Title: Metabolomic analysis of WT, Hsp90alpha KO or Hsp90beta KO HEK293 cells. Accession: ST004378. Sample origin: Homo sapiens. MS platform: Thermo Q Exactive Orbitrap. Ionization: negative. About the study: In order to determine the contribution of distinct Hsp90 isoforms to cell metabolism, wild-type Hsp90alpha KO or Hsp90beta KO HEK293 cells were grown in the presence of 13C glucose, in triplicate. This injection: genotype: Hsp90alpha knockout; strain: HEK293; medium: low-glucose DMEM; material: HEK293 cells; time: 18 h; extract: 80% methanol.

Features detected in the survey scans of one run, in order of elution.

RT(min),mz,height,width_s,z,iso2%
12.56,220.887,5.0e4,14,-,-
12.58,117.056,2.1e5,423,-,-
12.58,183.005,7.9e4,10,-,-
12.58,199.098,7.7e4,6,-,-
12.58,155.010,6.3e4,7,-,-
12.58,454.976,5.6e4,15,-,-
12.60,289.115,1.7e5,12,-,-
12.60,227.202,1.4e5,374,-,-
12.60,86.025,1.1e5,298,-,-
12.60,127.004,9.3e4,301,-,-
12.60,264.039,9.2e4,19,-,-
12.60,130.061,7.5e4,10,-,-
12.60,164.035,6.2e4,52,-,-
12.60,130.014,5.7e4,10,-,-
12.60,294.872,5.5e4,16,-,-
12.60,199.134,4.7e4,18,-,-
12.62,339.036,1.6e5,25,-,-
12.62,151.040,1.4e5,309,-,-
12.62,387.092,8.4e4,9,-,-
12.62,147.049,6.2e4,15,-,-
12.62,96.956,5.6e4,15,-,-
12.62,308.072,4.4e4,9,-,-
12.64,197.895,1.5e5,25,-,-
12.64,169.087,1.2e5,307,-,-
12.64,460.997,1.2e5,17,-,-
12.64,791.334,1.0e5,10,-,-
12.64,191.056,9.6e4,331,-,-
12.64,194.964,7.9e4,14,-,-
12.64,194.901,6.9e4,16,-,-
12.64,78.956,5.7e4,6,-,-
12.64,183.041,4.9e4,5,-,-
12.64,260.026,4.8e4,15,-,-
12.66,610.805,3.1e5,37,-,-
12.66,135.945,9.1e4,24,-,-
12.66,178.884,7.7e4,26,-,-
12.66,95.976,6.5e4,14,-,-
12.66,231.006,5.6e4,15,-,-
12.66,91.030,5.4e4,26,-,-
12.66,163.040,5.2e4,42,-,-
12.66,91.050,5.2e4,11,-,-
12.66,167.010,4.4e4,35,-,-
12.66,616.951,4.2e4,14,-,-
12.68,155.002,3.7e5,24,-,-
12.68,408.108,1.7e5,14,-,-
12.68,221.067,1.1e5,320,-,-
12.68,534.804,8.9e4,16,-,-
12.68,154.062,7.5e4,51,-,-
12.68,138.031,6.1e4,26,-,-
12.68,198.893,4.5e4,15,-,-
12.68,282.073,4.1e4,7,-,-
12.70,172.025,1.7e5,15,-,-
12.70,334.880,1.6e5,31,-,-
12.70,475.989,8.4e4,29,-,-
12.70,130.061,7.1e4,11,-,-
12.70,98.967,6.9e4,24,-,-
12.70,292.868,6.4e4,29,-,-
12.70,902.785,6.3e4,15,-,-
12.70,165.041,4.8e4,9,-,-
12.70,101.036,3.6e4,12,-,-
12.72,213.186,1.1e5,312,-,-
12.72,145.007,9.2e4,10,-,-
12.72,804.804,9.0e4,25,-,-
12.72,80.975,5.5e4,23,-,-
12.72,211.134,5.3e4,36,-,-
12.72,534.990,5.3e4,16,-,-
12.75,294.050,7.3e4,11,-,-
12.75,91.031,6.5e4,18,-,-
12.75,122.033,5.5e4,30,-,-
12.75,163.015,5.4e4,35,-,-
12.75,392.026,4.9e4,13,-,-
12.75,145.025,4.7e4,36,-,-
12.77,428.856,5.1e4,16,-,-
12.77,295.053,4.4e4,6,-,-
12.77,169.051,4.4e4,28,-,-
12.79,147.030,3.9e5,287,-,-
12.79,296.057,2.2e5,15,-,-
12.79,102.056,8.7e4,35,-,-
12.79,163.025,7.1e4,16,-,-
12.79,291.040,6.2e4,10,-,-
12.79,139.999,4.7e4,130,-,-
12.79,264.973,4.5e4,11,-,-
12.79,168.067,3.9e4,16,-,-
12.79,316.909,3.9e4,16,-,-
12.79,292.043,3.4e4,8,-,-
12.81,510.859,4.5e5,27,-,-
12.81,608.839,2.5e5,24,-,-
12.81,394.033,1.3e5,14,-,-
12.81,293.046,9.9e4,14,-,-
12.81,179.035,9.8e4,165,-,-
12.81,212.075,6.9e4,300,-,-
12.81,142.015,6.0e4,35,-,-
12.81,573.969,5.4e4,20,-,-
12.81,154.928,4.6e4,21,-,-
12.81,133.041,4.1e4,19,-,-
12.81,192.042,3.6e4,25,-,-
12.83,157.087,2.8e5,421,-,-
12.83,99.009,2.3e5,5,-,-
12.83,391.021,1.7e5,308,-,-
12.83,103.004,1.4e5,19,-,-
12.83,706.822,1.1e5,24,-,-
12.83,166.018,5.4e4,14,-,-
12.83,100.040,5.1e4,27,-,-
12.83,624.807,4.7e4,20,-,-
12.83,119.031,4.5e4,11,-,-
12.83,206.057,3.8e4,25,-,-
12.83,178.015,3.7e4,10,-,-
12.83,116.973,3.4e4,27,-,-
12.83,526.824,3.3e4,20,-,-
12.85,289.033,4.1e5,11,-,-
12.85,155.002,3.4e5,14,-,-
12.85,136.024,3.2e5,4,-,-
12.85,387.010,2.2e5,11,-,-
12.85,153.056,3.8e4,26,-,-
12.85,502.030,3.4e4,20,-,-
12.85,173.045,3.4e4,34,-,-
12.87,414.102,7.7e4,10,-,-
12.87,414.858,6.8e4,21,-,-
12.87,425.047,5.3e4,18,-,-
12.87,171.041,5.1e4,26,-,-
12.87,138.056,4.1e4,40,-,-
12.87,378.013,3.8e4,10,-,-
12.89,401.016,1.1e5,14,-,-
12.89,327.070,8.9e4,20,-,-
12.89,150.020,5.9e4,160,-,-
12.89,438.129,5.8e4,10,-,-
12.89,424.076,5.6e4,11,-,-
12.89,414.886,5.5e4,19,-,-
12.89,406.033,5.1e4,14,-,-
12.89,280.983,5.1e4,11,-,-
12.89,437.013,4.8e4,13,-,-
12.89,391.033,4.4e4,11,-,-
12.89,190.999,4.3e4,30,-,-
12.91,485.999,3.2e5,15,1,-
12.91,187.012,2.9e5,12,-,-
12.91,386.016,1.8e5,14,-,-
12.91,510.072,1.4e5,10,-,-
12.91,406.076,1.3e5,12,-,-
12.91,117.010,1.1e5,9,-,-
12.91,379.955,1.1e5,11,-,-
12.91,434.864,1.0e5,21,-,-
12.91,630.824,9.6e4,16,-,-
12.91,313.116,6.1e4,11,-,-
12.91,401.937,6.1e4,7,-,-
12.91,308.058,4.8e4,17,-,-
12.91,140.024,3.8e4,6,-,-
12.93,281.979,4.4e5,11,-,-
12.93,133.008,3.6e5,10,-,-
12.93,308.099,2.7e5,11,1,-
12.93,133.006,1.4e5,11,-,-
12.93,532.841,1.3e5,21,-,-
12.93,241.012,1.3e5,11,-,-
12.93,284.989,1.2e5,10,-,-
12.93,125.036,9.6e4,302,-,-
12.93,133.004,6.8e4,15,-,-
12.93,190.063,6.8e4,10,-,-
12.93,728.803,6.3e4,18,-,-
12.93,578.961,5.7e4,14,-,-
12.93,499.914,5.3e4,6,-,-
12.93,154.026,5.0e4,26,-,-
12.93,477.932,4.7e4,9,-,-
12.93,608.052,4.2e4,6,-,-
12.93,73.509,4.1e4,6,-,-
12.93,310.211,3.9e4,5,-,-
12.93,826.783,3.6e4,5,-,-
12.95,483.992,9.9e4,15,-,-
12.95,132.974,8.2e4,6,-,-
12.95,117.075,5.2e4,24,-,-
12.95,152.996,4.8e4,35,-,-
12.95,382.965,4.2e4,7,-,-
12.95,555.136,3.9e4,6,-,-
12.98,156.912,6.2e4,35,-,-
12.98,413.099,5.5e4,10,-,-
12.98,160.062,5.3e4,41,-,-
12.98,213.150,5.2e4,34,-,-
12.98,259.036,5.1e4,117,-,-
12.98,125.044,4.8e4,22,-,-
12.98,336.887,4.3e4,14,-,-
13.00,252.973,1.8e5,9,-,-
13.00,72.993,1.4e5,78,-,-
13.00,350.950,7.6e4,7,-,-
13.00,357.125,6.9e4,11,-,-
13.00,300.103,6.4e4,12,-,-
13.00,275.022,6.3e4,7,-,-
13.00,96.512,5.0e4,6,-,-
13.00,119.039,4.3e4,5,-,-
13.00,234.158,4.0e4,16,-,-
13.00,200.173,3.8e4,21,-,-
13.00,194.988,3.3e4,17,-,-
13.02,172.001,3.6e5,15,-,-
13.02,338.989,1.3e5,20,-,-
13.02,364.944,1.0e5,10,-,-
13.02,457.158,8.8e4,11,-,-
13.02,417.021,6.6e4,16,-,-
13.02,91.031,5.0e4,9,-,-
13.02,170.082,3.6e4,10,-,-
13.04,71.014,3.2e5,22,-,-
13.04,115.015,1.2e5,305,-,-
13.04,154.087,1.1e5,297,-,-
13.04,193.643,7.2e4,14,-,-
13.04,140.994,6.7e4,63,-,-
